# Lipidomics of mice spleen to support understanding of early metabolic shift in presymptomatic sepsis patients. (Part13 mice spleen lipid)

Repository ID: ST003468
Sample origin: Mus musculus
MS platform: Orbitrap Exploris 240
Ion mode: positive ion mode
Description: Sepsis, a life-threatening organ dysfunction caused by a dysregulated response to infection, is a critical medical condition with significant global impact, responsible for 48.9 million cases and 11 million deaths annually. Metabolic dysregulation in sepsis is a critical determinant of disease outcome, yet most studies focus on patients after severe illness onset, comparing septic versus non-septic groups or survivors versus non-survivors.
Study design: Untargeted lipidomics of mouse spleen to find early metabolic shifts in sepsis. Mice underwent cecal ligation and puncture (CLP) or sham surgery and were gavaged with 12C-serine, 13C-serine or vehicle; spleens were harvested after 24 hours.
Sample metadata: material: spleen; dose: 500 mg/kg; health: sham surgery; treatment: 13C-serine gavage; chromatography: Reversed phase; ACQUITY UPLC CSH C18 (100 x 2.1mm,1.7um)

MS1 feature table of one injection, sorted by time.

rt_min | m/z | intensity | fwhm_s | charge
8.05 | 950.284 | 2.9e6 | 3 | -
8.05 | 878.283 | 2.7e6 | 9 | 1
8.05 | 429.089 | 2.6e6 | 7 | 1
8.05 | 231.071 | 1.6e6 | 8 | -
8.05 | 231.571 | 1.2e6 | 7 | -
8.05 | 415.037 | 7.7e5 | 8 | -
8.05 | 911.246 | 7.1e5 | 10 | -
8.06 | 965.297 | 3.3e6 | 8 | -
8.06 | 231.321 | 1.4e6 | 8 | -
8.06 | 855.246 | 1.3e6 | 5 | -
8.06 | 283.030 | 8.8e5 | 5 | -
8.06 | 269.978 | 7.2e5 | 9 | -
8.07 | 833.224 | 2.6e6 | 7 | 1
8.07 | 925.427 | 2.6e6 | 8 | -
8.07 | 308.026 | 1.4e6 | 9 | -
8.07 | 932.215 | 1.4e6 | 6 | -
8.07 | 892.295 | 9.8e5 | 9 | 1
8.07 | 227.448 | 8.9e5 | 6 | -
8.08 | 836.223 | 1.4e6 | 3 | -
8.08 | 911.218 | 7.0e5 | 5 | -
8.09 | 906.315 | 1.2e6 | 6 | 1
8.09 | 360.363 | 9.3e5 | 44 | -
8.09 | 788.518 | 6.9e5 | 10 | -
8.10 | 281.051 | 8.9e5 | 10 | -
8.11 | 747.171 | 8.4e5 | 8 | -
8.12 | 804.488 | 5.0e5 | 5 | -
8.12 | 396.284 | 4.2e5 | 5 | -
8.12 | 274.274 | 3.9e5 | 5 | -
8.14 | 796.584 | 1.7e6 | 10 | 1
8.15 | 837.565 | 3.5e5 | 6 | -
8.16 | 775.595 | 2.1e6 | 10 | 1
8.17 | 463.131 | 3.1e5 | 5 | -
8.18 | 819.192 | 3.6e6 | 8 | 1
8.18 | 692.559 | 3.2e6 | 10 | 1
8.18 | 727.144 | 3.4e5 | 6 | -
8.18 | 344.228 | 3.1e5 | 7 | -
8.19 | 745.153 | 1.2e6 | 6 | 1
8.19 | 866.247 | 9.8e5 | 8 | 1
8.19 | 718.529 | 9.1e5 | 10 | 1
8.19 | 879.242 | 8.7e5 | 6 | -
8.19 | 878.242 | 7.5e5 | 6 | -
8.19 | 738.505 | 4.1e5 | 8 | -
8.19 | 1192.167 | 3.1e5 | 10 | -
8.20 | 791.571 | 5.3e5 | 10 | -
8.21 | 795.606 | 3.7e5 | 17 | -
8.21 | 822.191 | 3.4e5 | 6 | -
8.22 | 840.588 | 7.9e5 | 11 | -
8.23 | 1165.138 | 1.7e6 | 8 | 1
8.23 | 792.550 | 7.9e5 | 7 | -
8.23 | 702.212 | 4.3e5 | 4 | -
8.24 | 1164.138 | 1.4e6 | 7 | -
8.24 | 832.583 | 5.1e5 | 10 | -
8.24 | 1193.168 | 4.2e5 | 7 | 1
8.25 | 821.617 | 1.0e6 | 12 | -
8.25 | 1220.199 | 7.5e5 | 8 | 1
8.25 | 647.459 | 5.0e5 | 7 | 1
8.25 | 804.531 | 4.8e5 | 7 | 1
8.25 | 841.591 | 3.6e5 | 10 | -
8.27 | 806.568 | 2.1e6 | 10 | 1
8.27 | 788.557 | 2.0e6 | 8 | 1
8.27 | 822.540 | 4.2e5 | 8 | -
8.27 | 784.680 | 3.6e5 | 6 | -
8.27 | 799.161 | 3.4e5 | 7 | -
8.28 | 741.195 | 2.9e6 | 8 | 1
8.29 | 1104.171 | 1.0e6 | 8 | 1
8.30 | 770.510 | 2.7e6 | 8 | 1
8.30 | 818.279 | 1.2e6 | 10 | 1
8.30 | 786.477 | 7.6e5 | 8 | 1
8.30 | 1161.234 | 4.9e5 | 8 | 1
8.30 | 797.161 | 4.8e5 | 9 | 1
8.30 | 822.618 | 4.0e5 | 9 | -
8.30 | 1496.048 | 3.5e5 | 7 | 1
8.31 | 804.264 | 2.5e6 | 7 | -
8.31 | 805.265 | 2.0e6 | 6 | 1
8.31 | 780.230 | 1.0e6 | 9 | 1
8.31 | 792.494 | 5.6e5 | 9 | 1
8.31 | 716.559 | 5.2e5 | 20 | -
8.31 | 854.461 | 4.6e5 | 9 | 1
8.31 | 832.295 | 4.3e5 | 7 | 1
8.31 | 1160.233 | 4.0e5 | 8 | -
8.31 | 985.236 | 3.2e5 | 13 | -
8.32 | 371.240 | 5.0e5 | 16 | 1
8.32 | 986.220 | 4.8e5 | 14 | 1
8.32 | 1108.167 | 3.9e5 | 10 | -
8.32 | 781.187 | 3.9e5 | 8 | 1
8.33 | 910.218 | 2.1e6 | 7 | 1
8.33 | 861.620 | 5.0e5 | 10 | -
8.33 | 506.493 | 4.3e5 | 8 | 1
8.34 | 546.486 | 4.9e5 | 6 | 1
8.34 | 966.287 | 4.6e5 | 7 | -
8.35 | 700.235 | 3.5e6 | 8 | 1
8.35 | 524.504 | 5.3e5 | 8 | 1
8.35 | 967.288 | 4.9e5 | 7 | -
8.35 | 988.216 | 3.3e5 | 18 | -
8.36 | 793.594 | 2.1e6 | 16 | -
8.36 | 860.617 | 8.7e5 | 10 | -
8.37 | 969.259 | 6.8e5 | 9 | 1
8.37 | 968.259 | 6.7e5 | 9 | -
8.40 | 940.229 | 5.4e5 | 10 | 1
8.43 | 766.538 | 9.3e5 | 12 | -
8.43 | 836.197 | 6.7e5 | 13 | 1
8.44 | 778.538 | 6.6e5 | 9 | 1
8.44 | 864.230 | 3.6e5 | 12 | 1
8.46 | 814.560 | 2.1e6 | 10 | 1
8.46 | 792.553 | 9.5e5 | 9 | 1
8.47 | 638.270 | 3.2e6 | 8 | 1
8.47 | 838.560 | 8.0e5 | 11 | 1
8.47 | 852.251 | 5.6e5 | 10 | -
8.52 | 796.528 | 4.4e5 | 13 | 1
8.54 | 1044.204 | 3.4e5 | 9 | 1
8.55 | 844.622 | 4.4e5 | 10 | 1
8.57 | 596.169 | 3.4e6 | 7 | 1
8.59 | 822.600 | 9.6e5 | 15 | -
8.61 | 734.528 | 4.3e5 | 7 | 1
8.62 | 779.614 | 5.0e5 | 7 | 1
8.63 | 724.528 | 6.6e5 | 9 | 1
8.64 | 823.604 | 5.9e5 | 13 | 1
8.64 | 852.544 | 3.1e5 | 8 | 1
8.66 | 742.575 | 2.0e6 | 10 | 1
8.66 | 790.572 | 1.5e6 | 11 | 1
8.66 | 975.082 | 5.1e5 | 9 | -
8.67 | 996.201 | 1.0e6 | 9 | 1
8.67 | 985.183 | 9.7e5 | 9 | -
8.68 | 982.185 | 2.0e6 | 10 | 1
8.68 | 977.082 | 4.6e5 | 9 | 1
8.69 | 1010.216 | 1.9e6 | 9 | 1
8.69 | 875.182 | 8.0e5 | 8 | 1
8.69 | 976.084 | 4.4e5 | 8 | -
8.71 | 750.544 | 2.8e6 | 9 | 1
8.71 | 702.236 | 1.3e6 | 14 | -
8.71 | 1075.288 | 5.9e5 | 8 | 1
8.71 | 1074.288 | 5.3e5 | 10 | -
8.71 | 913.216 | 5.3e5 | 11 | -
8.72 | 700.235 | 2.6e6 | 15 | -
8.72 | 852.230 | 9.3e5 | 11 | 1
8.72 | 986.177 | 4.6e5 | 8 | -
8.73 | 910.218 | 1.1e6 | 12 | 1
8.74 | 880.261 | 7.2e5 | 10 | 1
8.74 | 938.247 | 5.6e5 | 8 | 1
8.74 | 703.236 | 5.5e5 | 13 | 1
8.74 | 728.266 | 3.5e5 | 9 | -
8.75 | 701.235 | 1.8e6 | 15 | -
8.76 | 908.293 | 3.4e5 | 11 | -
8.78 | 711.566 | 5.7e5 | 10 | 1
8.83 | 760.201 | 6.7e5 | 9 | 1
8.84 | 766.538 | 1.2e6 | 11 | 1
8.84 | 794.703 | 6.3e5 | 10 | 1
8.84 | 794.682 | 4.9e5 | 5 | -
8.84 | 878.560 | 4.1e5 | 11 | 1
8.85 | 768.553 | 5.6e5 | 7 | -
8.85 | 932.623 | 4.7e5 | 9 | 1
8.85 | 416.780 | 3.3e5 | 11 | 2
8.89 | 742.538 | 1.2e6 | 11 | 1
8.89 | 777.562 | 9.0e5 | 11 | -
8.89 | 1135.199 | 7.1e5 | 10 | -
8.90 | 800.559 | 9.4e5 | 8 | 1
8.93 | 1133.202 | 1.3e6 | 10 | 1
8.93 | 1132.201 | 1.1e6 | 11 | -
8.93 | 1136.198 | 4.5e5 | 7 | -
8.94 | 371.240 | 5.7e5 | 14 | -
8.95 | 1160.232 | 2.2e6 | 10 | 1
8.95 | 747.512 | 1.9e6 | 9 | -
8.95 | 1146.216 | 5.0e5 | 11 | 1
8.95 | 912.199 | 4.6e5 | 6 | -
8.95 | 814.613 | 4.0e5 | 9 | -
8.95 | 914.197 | 3.1e5 | 8 | 1
8.96 | 762.477 | 1.6e6 | 9 | 1
8.96 | 842.605 | 4.3e5 | 8 | 1
8.96 | 809.588 | 3.6e5 | 5 | -
8.96 | 769.497 | 3.4e5 | 9 | 1
8.96 | 853.249 | 3.2e5 | 11 | 1
8.96 | 744.502 | 3.1e5 | 7 | -
8.96 | 908.614 | 3.0e5 | 7 | -
8.97 | 886.632 | 2.6e6 | 9 | 1
8.97 | 1164.229 | 9.6e5 | 9 | 1
8.97 | 830.463 | 6.5e5 | 9 | 1
8.98 | 1448.048 | 2.6e6 | 7 | 1
8.99 | 832.584 | 2.6e6 | 9 | 1
8.99 | 798.600 | 1.6e6 | 18 | 1
8.99 | 754.590 | 9.6e5 | 7 | 1
8.99 | 768.495 | 6.8e5 | 9 | -
8.99 | 848.558 | 6.7e5 | 9 | 1
8.99 | 744.004 | 4.0e5 | 7 | -
8.99 | 1470.026 | 3.4e5 | 5 | 1
8.99 | 1455.128 | 3.2e5 | 5 | 1
9.00 | 808.480 | 4.5e5 | 9 | -
9.01 | 1100.268 | 5.8e5 | 10 | 1
9.03 | 766.573 | 2.2e6 | 10 | 1
9.03 | 753.586 | 1.7e6 | 8 | -
9.03 | 982.312 | 1.4e6 | 8 | 1
9.04 | 1046.204 | 3.2e6 | 15 | -
9.04 | 856.583 | 2.8e6 | 9 | 1
9.04 | 872.556 | 8.5e5 | 7 | 1
9.04 | 748.518 | 6.5e5 | 13 | -
9.04 | 956.154 | 3.2e5 | 7 | -
9.05 | 968.294 | 6.2e5 | 8 | 1
9.05 | 1148.305 | 3.2e5 | 4 | -
9.06 | 891.212 | 3.5e6 | 9 | 1
9.06 | 714.250 | 2.1e6 | 9 | 1
9.06 | 955.282 | 1.6e6 | 7 | 1
9.06 | 954.282 | 1.6e6 | 7 | -
9.06 | 910.220 | 1.2e6 | 12 | 1
9.06 | 1048.203 | 1.1e6 | 14 | -
9.06 | 909.227 | 8.5e5 | 10 | -
9.06 | 801.161 | 7.5e5 | 8 | 1
9.06 | 1072.235 | 4.8e5 | 7 | 1
9.07 | 928.249 | 3.4e6 | 9 | 1
9.07 | 1474.063 | 5.4e5 | 5 | 1
9.07 | 913.219 | 4.1e5 | 7 | -
9.07 | 536.201 | 3.6e5 | 8 | -
9.08 | 1458.088 | 1.6e6 | 8 | 1
9.08 | 931.249 | 5.0e5 | 7 | -
9.09 | 1044.204 | 3.7e6 | 13 | 1
9.09 | 780.589 | 5.1e5 | 5 | -
9.10 | 1047.201 | 2.0e6 | 14 | -
9.10 | 912.223 | 8.6e5 | 6 | -
9.10 | 834.497 | 5.6e5 | 10 | -
9.10 | 908.239 | 4.8e5 | 8 | -
9.10 | 1150.301 | 4.2e5 | 6 | -
9.10 | 892.538 | 3.8e5 | 15 | -
9.11 | 774.526 | 1.5e6 | 11 | -
9.11 | 807.661 | 1.0e6 | 11 | 1
9.11 | 1147.830 | 6.6e5 | 6 | -
9.11 | 1479.153 | 4.3e5 | 5 | -
9.12 | 824.543 | 1.3e6 | 12 | -
9.12 | 1147.332 | 1.3e6 | 8 | -
9.12 | 841.527 | 6.7e5 | 12 | -
9.12 | 890.530 | 6.7e5 | 13 | -
9.12 | 1049.200 | 6.7e5 | 15 | -
9.12 | 788.038 | 4.8e5 | 8 | -
9.12 | 854.515 | 4.4e5 | 3 | -
9.12 | 770.561 | 4.4e5 | 8 | -
9.12 | 1489.108 | 3.8e5 | 8 | -
9.12 | 283.175 | 3.8e5 | 11 | -
9.12 | 227.451 | 3.7e5 | 12 | -
9.12 | 1481.130 | 3.5e5 | 6 | -
9.13 | 754.540 | 2.6e6 | 10 | 1
9.13 | 757.052 | 1.5e6 | 10 | -
9.13 | 1120.825 | 1.3e6 | 7 | 2
9.13 | 893.541 | 7.6e5 | 11 | -
9.13 | 1128.815 | 6.4e5 | 8 | -
9.13 | 814.513 | 5.4e5 | 12 | -
9.13 | 761.534 | 4.6e5 | 12 | 2
9.15 | 735.641 | 2.4e6 | 9 | -
9.15 | 1112.339 | 1.3e6 | 7 | 2
9.15 | 386.762 | 8.2e5 | 10 | 2
9.15 | 792.553 | 7.9e5 | 8 | -
9.15 | 918.524 | 4.9e5 | 14 | -
9.16 | 1484.104 | 3.0e6 | 9 | 1
9.16 | 860.615 | 2.6e6 | 9 | 1
9.16 | 787.539 | 7.5e5 | 9 | -
9.16 | 825.544 | 6.8e5 | 12 | -
9.16 | 1148.331 | 4.4e5 | 8 | -
9.17 | 773.529 | 3.9e6 | 12 | -
9.17 | 818.524 | 1.9e6 | 10 | -
9.17 | 754.046 | 1.4e6 | 9 | -
9.17 | 203.086 | 1.3e6 | 11 | -
9.17 | 768.552 | 1.1e6 | 10 | 1
9.17 | 1490.115 | 1.1e6 | 8 | 1
9.17 | 1146.328 | 9.5e5 | 7 | 2
9.17 | 1479.621 | 8.8e5 | 8 | 2
9.17 | 775.532 | 5.4e5 | 10 | -
9.17 | 1487.608 | 4.4e5 | 5 | 2
9.18 | 841.578 | 3.3e6 | 9 | -
9.18 | 745.558 | 1.5e6 | 9 | 2
9.18 | 838.625 | 1.2e6 | 17 | -
9.18 | 1123.332 | 9.1e5 | 6 | 2
9.18 | 843.582 | 7.6e5 | 6 | -
9.18 | 1154.816 | 5.9e5 | 7 | 2
9.18 | 823.633 | 5.3e5 | 14 | -
9.18 | 654.210 | 3.5e5 | 7 | -
9.19 | 762.544 | 8.2e5 | 11 | 1
9.19 | 1120.321 | 8.1e5 | 7 | -
9.19 | 1101.271 | 4.0e5 | 7 | -
9.20 | 886.512 | 6.4e5 | 10 | -
9.20 | 818.606 | 3.8e5 | 3 | -
9.21 | 792.589 | 1.6e6 | 9 | 1
9.21 | 490.425 | 1.4e6 | 8 | 1
9.21 | 842.581 | 1.1e6 | 9 | -
9.21 | 759.568 | 9.0e5 | 16 | -
9.21 | 819.524 | 8.3e5 | 10 | -
9.21 | 703.215 | 3.4e5 | 9 | -
9.21 | 919.527 | 3.2e5 | 5 | -
9.21 | 863.557 | 3.2e5 | 5 | -
9.22 | 473.399 | 7.0e5 | 10 | 1
9.22 | 777.231 | 3.9e5 | 7 | -
9.22 | 862.553 | 3.5e5 | 7 | -
9.23 | 546.488 | 6.8e5 | 5 | 1
9.23 | 532.473 | 3.6e5 | 7 | -
9.23 | 806.605 | 3.3e5 | 6 | -
9.24 | 594.243 | 1.9e6 | 9 | 1
9.24 | 895.187 | 1.1e6 | 9 | -
9.25 | 518.458 | 6.3e5 | 5 | 1
9.27 | 897.186 | 4.5e5 | 9 | 1
9.27 | 950.247 | 3.0e5 | 8 | -
9.30 | 820.203 | 4.3e5 | 9 | -
9.30 | 563.467 | 4.0e5 | 7 | 1
9.30 | 1223.852 | 3.3e5 | 8 | 1
9.31 | 636.555 | 3.0e5 | 9 | 1
9.32 | 1194.818 | 1.5e6 | 9 | 1
9.32 | 1215.746 | 8.2e5 | 9 | 1
9.33 | 1222.849 | 4.7e5 | 9 | -
9.33 | 1199.772 | 3.6e5 | 8 | 1
9.34 | 821.206 | 4.3e5 | 8 | 1
9.35 | 762.236 | 1.0e6 | 11 | -
9.35 | 846.637 | 3.0e5 | 9 | 1
9.36 | 777.562 | 1.0e6 | 17 | -
9.39 | 760.238 | 1.6e6 | 12 | 1
9.40 | 706.574 | 2.4e6 | 10 | -
9.40 | 916.548 | 6.5e5 | 10 | 1
9.40 | 944.539 | 6.3e5 | 7 | -
9.40 | 763.235 | 4.5e5 | 12 | -
9.40 | 920.563 | 3.5e5 | 8 | -
9.41 | 760.514 | 2.0e6 | 11 | -
9.42 | 834.219 | 2.0e6 | 10 | -
9.42 | 771.574 | 4.5e5 | 11 | 2
9.42 | 1151.863 | 3.6e5 | 8 | -
9.42 | 980.517 | 3.4e5 | 10 | -
9.43 | 726.543 | 2.9e6 | 12 | 1
9.43 | 835.221 | 1.7e6 | 8 | 1
9.43 | 757.622 | 1.6e6 | 10 | -
9.43 | 707.579 | 1.2e6 | 9 | 1
9.43 | 399.770 | 7.3e5 | 10 | -
9.43 | 783.066 | 7.2e5 | 9 | 1
9.43 | 813.551 | 4.1e5 | 10 | 2
9.43 | 977.515 | 3.5e5 | 10 | -
9.43 | 1159.348 | 3.2e5 | 8 | 1
9.44 | 779.559 | 8.0e5 | 10 | 2
9.44 | 761.470 | 5.7e5 | 11 | -
9.44 | 819.636 | 5.3e5 | 10 | -
9.44 | 919.558 | 4.8e5 | 12 | -
9.44 | 840.527 | 4.3e5 | 12 | -
9.44 | 834.508 | 3.6e5 | 12 | -
9.44 | 1185.353 | 3.6e5 | 7 | 2
9.44 | 829.559 | 3.5e5 | 5 | -
9.44 | 987.546 | 3.3e5 | 12 | -
9.45 | 1104.171 | 2.2e6 | 10 | -
9.45 | 850.556 | 1.1e6 | 8 | 1
9.45 | 945.545 | 4.1e5 | 8 | -
9.45 | 1152.365 | 3.5e5 | 6 | -
9.45 | 1075.291 | 3.2e5 | 11 | 1
9.46 | 844.537 | 1.2e6 | 14 | 1
9.46 | 758.623 | 7.4e5 | 10 | -
9.46 | 818.640 | 5.1e5 | 14 | -
9.46 | 765.599 | 4.6e5 | 10 | -
9.46 | 400.272 | 3.7e5 | 10 | -
9.46 | 880.533 | 3.5e5 | 12 | -
9.46 | 722.509 | 3.3e5 | 7 | -
9.46 | 801.546 | 3.1e5 | 5 | -
9.47 | 1105.170 | 2.5e6 | 9 | 1
9.47 | 760.468 | 1.1e6 | 14 | -
9.47 | 761.517 | 9.5e5 | 10 | -
9.47 | 985.238 | 6.4e5 | 10 | 1
9.47 | 912.528 | 5.6e5 | 13 | 1
9.47 | 1109.170 | 5.3e5 | 9 | 1
9.47 | 984.239 | 4.8e5 | 12 | -
9.47 | 780.592 | 4.5e5 | 12 | -
9.47 | 1159.851 | 4.1e5 | 7 | -
9.47 | 799.602 | 3.6e5 | 12 | -
9.47 | 834.678 | 3.4e5 | 12 | -
9.48 | 760.443 | 4.6e5 | 8 | -
9.48 | 867.543 | 4.5e5 | 12 | -
9.48 | 910.227 | 4.4e5 | 13 | -
9.48 | 730.539 | 3.9e5 | 12 | -
9.48 | 781.591 | 3.9e5 | 13 | -
9.48 | 908.242 | 3.4e5 | 10 | -
9.50 | 203.081 | 5.3e5 | 12 | -
9.50 | 268.978 | 3.3e5 | 7 | -
9.50 | 388.254 | 3.0e5 | 54 | -
9.51 | 874.342 | 2.3e6 | 8 | 1
9.51 | 893.212 | 1.6e6 | 10 | -
9.51 | 741.194 | 1.5e6 | 9 | 1
9.51 | 860.329 | 1.4e6 | 9 | 1
9.51 | 864.266 | 1.3e6 | 8 | 1
9.51 | 798.600 | 7.2e5 | 10 | -
9.51 | 931.200 | 5.5e5 | 10 | -
9.51 | 833.673 | 5.5e5 | 14 | -
9.51 | 744.196 | 5.0e5 | 9 | -
9.52 | 299.062 | 8.6e5 | 8 | 1
9.52 | 1160.234 | 7.7e5 | 7 | 1
9.52 | 839.211 | 6.8e5 | 8 | 1
9.52 | 355.070 | 6.1e5 | 7 | 1
9.52 | 359.029 | 5.2e5 | 9 | -
9.52 | 690.263 | 3.1e5 | 7 | -
9.52 | 445.120 | 3.1e5 | 17 | -
9.53 | 954.282 | 2.5e6 | 10 | 1
9.53 | 783.638 | 1.4e6 | 13 | 1
9.53 | 819.179 | 1.1e6 | 10 | 1
9.53 | 819.199 | 8.6e5 | 6 | 1
9.53 | 819.382 | 8.2e5 | 5 | -
9.53 | 859.306 | 5.0e5 | 10 | -
9.53 | 911.221 | 3.9e5 | 11 | -
9.53 | 429.089 | 3.2e5 | 7 | -
9.54 | 891.212 | 1.7e6 | 12 | 1
9.54 | 802.163 | 1.0e6 | 10 | 1
9.54 | 968.295 | 9.9e5 | 11 | -
9.54 | 845.292 | 6.6e5 | 7 | -
9.54 | 971.297 | 4.6e5 | 12 | 1
9.55 | 876.342 | 1.3e6 | 8 | 1
9.55 | 801.161 | 1.2e6 | 12 | -
